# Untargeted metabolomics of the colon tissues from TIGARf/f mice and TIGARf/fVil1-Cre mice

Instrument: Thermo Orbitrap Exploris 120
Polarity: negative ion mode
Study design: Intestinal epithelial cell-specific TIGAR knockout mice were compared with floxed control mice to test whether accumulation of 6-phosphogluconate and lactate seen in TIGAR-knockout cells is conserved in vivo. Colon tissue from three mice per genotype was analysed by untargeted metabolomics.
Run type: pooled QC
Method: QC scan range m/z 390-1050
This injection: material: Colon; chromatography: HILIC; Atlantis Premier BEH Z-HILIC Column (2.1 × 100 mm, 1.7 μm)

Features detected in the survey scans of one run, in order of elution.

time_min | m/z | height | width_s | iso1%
4.44 | 556.9811 | 2.8e4 | 19 | -
4.44 | 568.9767 | 2.8e4 | 20 | -
4.44 | 484.9772 | 1.4e4 | 15 | -
4.44 | 954.9487 | 1.4e4 | 16 | -
4.44 | 710.9359 | 1.4e4 | 19 | -
4.44 | 1027.9166 | 1.2e4 | 13 | -
4.44 | 748.9566 | 3.5e4 | 19 | 25
4.44 | 897.9082 | 1.9e4 | 13 | -
4.44 | 817.9597 | 1.7e4 | 18 | -
4.44 | 810.9412 | 1.2e4 | 12 | -
4.45 | 734.1193 | 2.1e4 | 3 | -
4.45 | 691.9210 | 1.8e4 | 14 | -
4.45 | 816.1224 | 1.4e4 | 4 | -
4.45 | 667.9569 | 1.2e4 | 17 | -
4.45 | 609.9154 | 1.1e4 | 17 | -
4.45 | 819.0969 | 1.1e4 | 3 | -
4.46 | 678.9206 | 2.5e4 | 18 | -
4.46 | 899.9627 | 1.3e4 | 12 | -
4.46 | 898.1252 | 1.2e4 | 3 | -
4.47 | 613.9630 | 1.3e4 | 14 | -
4.48 | 402.0364 | 1.8e4 | 4 | -
4.48 | 566.0436 | 1.7e4 | 4 | -
4.49 | 527.9917 | 1.5e4 | 5 | -
4.49 | 648.0465 | 1.5e4 | 3 | -
4.49 | 937.9279 | 1.3e4 | 14 | -
4.49 | 478.0227 | 1.2e4 | 3 | -
4.49 | 672.0074 | 1.2e4 | 3 | -
4.49 | 754.0090 | 1.1e4 | 3 | -
4.50 | 525.0190 | 1.8e4 | 2 | -
4.50 | 484.0396 | 1.5e4 | 3 | -
4.50 | 607.0245 | 1.4e4 | 2 | -
4.53 | 391.0706 | 4.1e4 | 5 | -
4.53 | 722.0578 | 3.3e4 | 5 | -
4.53 | 685.9984 | 2.6e4 | 5 | -
4.53 | 801.0036 | 2.6e4 | 5 | -
4.53 | 718.9990 | 2.0e4 | 6 | -
4.53 | 735.0569 | 2.0e4 | 4 | -
4.53 | 641.1253 | 2.0e4 | 3 | -
4.53 | 910.0252 | 2.0e4 | 5 | -
4.53 | 677.0093 | 1.7e4 | 6 | -
4.53 | 850.0034 | 1.6e4 | 6 | -
4.53 | 965.0091 | 1.5e4 | 5 | -
4.53 | 644.0986 | 1.5e4 | 3 | -
4.53 | 945.0061 | 1.5e4 | 4 | -
4.53 | 531.0332 | 1.5e4 | 4 | -
4.53 | 803.9774 | 1.4e4 | 6 | -
4.53 | 851.0740 | 1.4e4 | 2 | -
4.53 | 925.9969 | 1.4e4 | 5 | -
4.53 | 801.0845 | 1.4e4 | 4 | -
4.53 | 748.9945 | 1.3e4 | 5 | -
4.53 | 914.0671 | 1.2e4 | 2 | -
4.53 | 658.9751 | 1.2e4 | 4 | -
4.53 | 904.9920 | 1.2e4 | 4 | -
4.53 | 617.0525 | 1.2e4 | 5 | -
4.53 | 473.9856 | 1.1e4 | 4 | -
4.54 | 683.0234 | 5.4e4 | 5 | 22
4.54 | 473.0743 | 5.3e4 | 4 | -
4.54 | 765.0263 | 5.2e4 | 5 | 24
4.54 | 637.0805 | 5.2e4 | 5 | 24
4.54 | 719.0834 | 5.0e4 | 5 | 25
4.54 | 659.0623 | 4.9e4 | 5 | 27
4.54 | 580.0339 | 4.5e4 | 5 | 18
4.54 | 498.0305 | 4.1e4 | 5 | -
4.54 | 907.0503 | 4.0e4 | 5 | 30
4.54 | 416.0271 | 3.9e4 | 4 | -
4.54 | 847.0282 | 3.7e4 | 5 | 39
4.54 | 841.0190 | 3.6e4 | 6 | 24
4.54 | 759.0162 | 3.5e4 | 5 | 27
4.54 | 746.0190 | 3.4e4 | 5 | -
4.54 | 640.0552 | 3.4e4 | 5 | 23
4.54 | 828.0220 | 3.0e4 | 5 | 29
4.54 | 662.0372 | 2.8e4 | 5 | 25
4.54 | 593.0341 | 2.8e4 | 5 | -
4.54 | 923.0219 | 2.7e4 | 6 | -
4.54 | 558.0519 | 2.7e4 | 5 | -
4.54 | 781.0018 | 2.6e4 | 6 | -
4.54 | 653.0508 | 2.6e4 | 5 | -
4.54 | 601.0209 | 2.5e4 | 5 | -
4.54 | 698.9974 | 2.4e4 | 5 | 27
4.54 | 768.0002 | 2.4e4 | 5 | -
4.54 | 471.0115 | 2.4e4 | 4 | -
4.54 | 553.0150 | 2.4e4 | 4 | -
4.54 | 571.0450 | 2.4e4 | 5 | -
4.54 | 989.0522 | 2.3e4 | 6 | 41
4.54 | 661.0410 | 2.3e4 | 5 | -
4.54 | 863.0041 | 2.3e4 | 5 | -
4.54 | 829.0921 | 2.3e4 | 3 | -
4.54 | 929.0295 | 2.2e4 | 6 | 54
4.54 | 489.0383 | 2.2e4 | 4 | -
4.54 | 723.1279 | 2.1e4 | 3 | -
4.54 | 843.9938 | 2.1e4 | 5 | -
4.54 | 911.0950 | 2.1e4 | 3 | -
4.54 | 476.0486 | 2.1e4 | 4 | -
4.54 | 883.0060 | 2.0e4 | 6 | -
4.54 | 581.1045 | 1.9e4 | 3 | -
4.54 | 663.1073 | 1.8e4 | 3 | -
4.54 | 511.0301 | 1.8e4 | 4 | -
4.54 | 675.0372 | 1.8e4 | 4 | -
4.54 | 816.9784 | 1.7e4 | 6 | -
4.54 | 1005.0254 | 1.7e4 | 6 | -
